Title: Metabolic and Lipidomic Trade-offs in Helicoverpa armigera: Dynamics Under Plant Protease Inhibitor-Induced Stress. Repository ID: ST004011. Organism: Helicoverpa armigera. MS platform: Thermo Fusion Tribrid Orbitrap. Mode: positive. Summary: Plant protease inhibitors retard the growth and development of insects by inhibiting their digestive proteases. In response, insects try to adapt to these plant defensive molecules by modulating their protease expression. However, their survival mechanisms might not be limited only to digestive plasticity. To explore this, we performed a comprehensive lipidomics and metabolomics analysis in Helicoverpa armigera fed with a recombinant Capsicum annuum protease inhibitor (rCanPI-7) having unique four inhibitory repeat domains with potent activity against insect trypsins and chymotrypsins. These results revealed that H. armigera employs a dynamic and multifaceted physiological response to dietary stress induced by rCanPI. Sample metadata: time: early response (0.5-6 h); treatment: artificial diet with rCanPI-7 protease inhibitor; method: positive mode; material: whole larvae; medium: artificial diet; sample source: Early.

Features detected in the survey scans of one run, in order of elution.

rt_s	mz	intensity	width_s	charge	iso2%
510	599.424	5.4e4	9	-	-
510	567.459	5.2e4	46	-	-
512	681.537	9.1e5	28	1	10
512	506.451	8.9e5	17	1	6
512	663.527	5.5e5	11	1	-
512	633.505	5.0e5	15	1	-
512	589.440	3.0e5	17	1	-
512	838.552	2.4e5	13	1	-
512	714.547	1.9e5	13	-	-
512	647.496	1.9e5	15	1	-
512	651.515	1.8e5	20	-	-
512	430.911	1.7e5	108	-	-
512	311.183	1.4e5	17	-	-
512	631.490	1.3e5	19	-	-
512	628.511	1.1e5	22	-	-
512	834.581	9.3e4	19	1	-
512	485.359	8.1e4	26	-	-
512	275.199	7.7e4	24	-	-
512	311.220	7.1e4	61	-	-
512	696.573	7.0e4	17	-	-
512	778.555	6.3e4	19	-	-
512	875.784	6.1e4	15	1	-
512	872.765	5.7e4	15	-	-
512	383.328	5.4e4	35	-	-
512	502.313	5.3e4	17	-	-
512	467.800	5.3e4	30	-	-
512	294.212	5.1e4	63	-	-
512	788.612	5.1e4	33	-	-
514	816.570	8.8e5	19	1	-
514	664.511	3.6e5	17	1	-
514	321.313	1.2e5	13	-	-
514	484.437	8.0e4	19	-	-
514	975.727	5.3e4	20	-	-
516	360.321	9.3e5	9	1	-
516	962.666	3.9e5	7	1	-
516	697.654	3.1e5	9	1	-
516	233.657	8.8e4	7	-	-
516	585.590	8.0e4	13	-	-
516	731.541	6.4e4	17	-	-
518	961.646	6.1e5	11	1	-
518	820.542	5.3e5	24	1	-
518	429.370	3.3e5	11	1	-
518	669.466	3.2e5	17	1	-
518	794.526	2.8e5	15	1	-
518	730.498	2.3e5	22	1	-
518	934.691	2.1e5	7	1	-
518	395.365	1.7e5	15	1	-
518	1007.577	1.5e5	7	1	-
518	766.703	1.3e5	9	-	-
518	586.537	1.3e5	11	1	-
518	322.308	1.1e5	11	-	-
518	1072.713	5.8e4	7	-	-
518	405.370	5.6e4	24	-	-
518	427.249	5.6e4	17	-	-
518	517.383	5.5e4	7	-	-
518	790.031	5.4e4	22	-	-
518	394.350	5.2e4	41	-	-
518	233.908	4.9e4	7	-	-
518	833.555	4.5e4	19	-	-
520	635.496	1.2e6	15	1	-
520	766.461	2.5e5	20	1	-
520	657.478	2.0e5	19	1	-
520	714.503	1.6e5	24	1	-
520	898.539	1.5e5	19	1	-
520	580.430	1.4e5	15	1	-
520	379.257	7.6e4	9	-	-
520	681.479	7.6e4	35	-	-
520	605.461	7.5e4	15	-	-
520	585.488	7.4e4	33	-	-
520	774.524	6.5e4	32	-	-
520	543.399	6.3e4	22	-	-
520	972.708	6.3e4	19	-	-
520	945.559	6.1e4	20	-	-
520	811.542	5.8e4	15	2	-
521	874.539	1.2e6	17	1	13
521	768.509	3.2e5	9	1	-
521	431.190	2.1e5	13	1	-
521	857.513	2.0e5	17	1	-
521	431.198	8.9e4	15	-	-
521	393.370	8.7e4	15	-	-
521	767.517	6.4e4	24	-	-
521	503.370	5.4e4	11	-	-
523	756.513	6.6e5	20	1	-
523	647.508	5.5e5	17	1	-
523	879.494	1.4e5	13	1	-
523	689.471	1.3e5	22	1	-
523	695.553	1.2e5	13	1	-
523	683.494	1.2e5	17	1	-
523	522.412	6.0e4	18	-	-
523	527.368	5.9e4	9	-	-
523	702.210	5.0e4	13	-	-
525	661.511	1.1e6	17	1	-
525	431.162	1.9e5	9	-	-
525	487.375	1.9e5	11	1	-
525	789.529	6.9e4	15	-	-
525	291.193	6.5e4	85	-	-
525	565.443	4.5e4	13	-	-
525	383.350	4.5e4	7	-	-
527	553.480	1.1e5	31	-	-
527	746.005	9.0e4	15	-	-
527	447.344	8.2e4	28	-	-
527	415.144	7.1e4	13	-	-
529	574.374	8.9e5	11	1	9
529	663.528	5.1e5	11	-	-
529	419.313	4.6e5	31	1	-
529	441.295	2.4e5	31	1	-
529	591.400	1.6e5	11	-	-
529	596.448	1.5e5	11	-	-
529	806.492	9.4e4	17	1	-
529	723.992	6.9e4	15	-	-
529	601.311	6.4e4	11	-	-
529	312.163	5.8e4	158	-	-
529	768.018	5.2e4	18	-	-
529	464.428	5.1e4	28	-	-
531	685.511	7.2e5	11	1	-
531	740.518	5.9e5	15	1	12
531	468.474	4.2e5	13	1	-
531	405.272	2.9e5	11	1	-
531	826.533	2.1e5	15	1	-
531	468.344	1.1e5	15	-	-
531	707.494	1.0e5	9	-	-
531	423.283	7.5e4	22	-	-
531	701.477	5.4e4	20	2	-
533	689.542	1.0e6	7	1	13
533	297.277	3.9e5	15	1	-
533	612.444	1.3e5	11	-	-
533	782.493	1.3e5	13	1	-
533	580.499	1.2e5	24	-	-
533	509.371	1.0e5	13	-	-
533	265.251	7.2e4	13	-	-
533	600.553	5.7e4	13	-	-
533	465.333	5.7e4	11	-	-
533	679.463	4.5e4	28	-	-
534	403.352	9.8e5	13	1	-
534	398.397	4.9e5	13	1	-
534	784.486	4.7e5	13	1	15
534	510.485	1.8e5	31	-	-
534	425.407	1.4e5	13	-	-
534	365.375	9.1e4	15	-	-
534	618.542	8.0e4	9	-	-
534	419.325	6.6e4	13	-	-
534	681.424	6.0e4	30	-	-
534	617.399	5.8e4	13	-	-
534	414.267	4.5e4	54	-	-
536	536.500	3.2e5	15	1	-
536	659.509	1.2e5	20	1	-
536	789.448	7.9e4	15	-	-
536	979.679	7.2e4	52	-	-
536	935.452	6.4e4	13	-	-
538	586.501	1.1e6	22	-	-
538	731.490	3.6e5	13	1	11
538	786.524	2.5e5	15	1	15
538	398.342	2.1e5	17	-	-
538	936.614	1.9e5	11	1	23
538	393.334	1.4e5	17	1	-
538	399.345	1.0e5	22	-	-
538	941.569	8.8e4	11	1	-
538	588.507	8.5e4	20	-	-
538	778.555	7.6e4	11	1	-
538	729.574	5.5e4	7	-	-
538	426.428	5.4e4	15	-	-
538	1003.438	5.3e4	7	-	-
540	799.478	1.5e5	13	1	-
540	571.490	7.4e4	13	-	-
540	710.474	4.8e4	11	-	-
542	597.505	2.0e5	17	1	-
542	552.467	1.9e5	58	-	-
542	500.464	1.1e5	24	1	-
542	867.465	9.6e4	15	1	-
542	707.441	8.0e4	26	-	-
542	365.303	7.6e4	13	-	-
542	760.544	7.1e4	45	-	-
542	429.334	5.7e4	13	-	-
542	665.543	5.2e4	7	-	-
544	802.534	1.1e6	17	1	-
544	752.518	8.5e5	17	1	12
544	587.504	4.6e5	22	-	-
544	820.602	2.7e5	15	1	15
544	760.487	1.8e5	13	1	-
544	716.563	1.3e5	13	1	-
544	507.437	8.4e4	28	-	-
544	420.402	5.4e4	30	-	-
544	745.581	5.0e4	11	-	-
544	533.430	4.6e4	11	-	-
546	498.485	9.2e5	19	1	6
546	488.391	7.4e4	15	-	-
546	493.437	6.4e4	11	-	-
546	640.457	5.2e4	26	-	-
546	651.456	5.1e4	20	-	-
546	475.427	5.1e4	9	-	-
547	551.464	5.6e5	35	-	-
547	569.474	1.0e5	17	-	-
547	611.494	6.4e4	15	-	-
547	536.428	6.3e4	24	-	-
547	505.422	6.2e4	13	-	-
547	562.552	5.8e4	17	-	-
547	649.524	5.6e4	7	-	-
547	824.515	4.9e4	13	-	-
549	610.464	5.2e5	13	1	-
549	615.420	1.7e5	13	1	-
